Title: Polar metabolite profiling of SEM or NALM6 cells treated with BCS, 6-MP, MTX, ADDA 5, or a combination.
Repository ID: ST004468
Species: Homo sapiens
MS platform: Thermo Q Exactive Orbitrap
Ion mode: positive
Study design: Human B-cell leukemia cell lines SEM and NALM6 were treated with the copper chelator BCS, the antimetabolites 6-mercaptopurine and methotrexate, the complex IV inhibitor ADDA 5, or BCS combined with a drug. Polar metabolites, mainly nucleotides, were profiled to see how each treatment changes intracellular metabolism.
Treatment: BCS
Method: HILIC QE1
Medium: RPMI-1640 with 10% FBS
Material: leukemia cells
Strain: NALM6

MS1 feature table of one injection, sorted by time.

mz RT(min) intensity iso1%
118.090 16.70 3.9e4 -
175.180 16.70 3.8e4 -
208.169 16.70 3.8e4 -
113.034 16.70 3.1e4 -
399.346 16.72 5.0e4 -
237.169 16.72 4.0e4 -
364.023 16.72 3.8e4 -
452.246 16.75 4.5e4 -
200.048 16.75 4.3e4 -
145.060 16.78 1.2e5 -
322.910 16.78 5.5e4 -
363.010 16.78 4.2e4 -
375.902 16.78 3.7e4 -
196.169 16.78 3.4e4 -
167.034 16.80 3.7e4 -
121.076 16.80 2.8e4 -
135.076 16.83 3.5e4 -
168.102 16.83 3.3e4 -
427.166 16.83 3.2e4 -
82.014 16.86 4.0e4 -
113.115 16.86 3.4e4 -
176.103 16.89 2.3e5 -
177.087 16.89 2.2e5 -
437.345 16.89 4.2e4 -
157.061 16.89 4.1e4 -
261.120 16.89 3.4e4 -
106.086 16.89 3.0e4 -
130.086 16.91 4.3e4 -
118.090 16.91 4.3e4 -
203.102 16.91 4.2e4 -
146.171 16.91 4.0e4 -
236.164 16.91 3.7e4 -
188.091 16.91 3.6e4 -
299.073 16.91 3.5e4 -
110.071 16.91 3.0e4 -
187.144 16.94 4.2e4 -
130.097 16.94 3.6e4 -
126.066 16.94 3.6e4 -
828.423 16.97 4.8e4 -
137.096 16.97 4.2e4 -
76.059 16.97 3.6e4 -
202.921 16.97 3.3e4 -
377.984 17.00 3.3e4 -
189.196 17.00 3.0e4 -
132.065 17.02 4.1e4 -
273.032 17.02 3.9e4 -
227.127 17.02 3.5e4 -
218.948 17.02 3.1e4 -
100.039 17.05 4.5e4 -
155.118 17.05 4.4e4 -
146.092 17.05 3.8e4 -
112.087 17.05 3.7e4 -
144.076 17.05 3.6e4 -
201.123 17.05 3.4e4 -
270.242 17.08 4.0e4 -
363.010 17.08 3.7e4 -
240.159 17.08 2.9e4 -
180.102 17.11 3.9e4 -
293.988 17.11 3.6e4 -
115.086 17.11 3.4e4 -
226.159 17.11 3.1e4 -
140.070 17.13 3.4e4 -
448.232 17.19 4.9e4 -
143.045 17.19 3.8e4 -
118.050 17.19 3.6e4 -
273.167 17.19 3.4e4 -
208.169 17.19 3.4e4 -
208.045 17.19 3.2e4 -
248.196 17.22 3.8e4 -
160.133 17.22 3.8e4 -
427.166 17.22 3.7e4 -
184.108 17.22 3.1e4 -
146.170 17.24 3.2e4 -
194.045 17.24 3.1e4 -
828.088 17.27 5.3e4 -
123.091 17.30 4.0e4 -
183.040 17.35 3.5e4 -
214.099 17.35 3.1e4 -
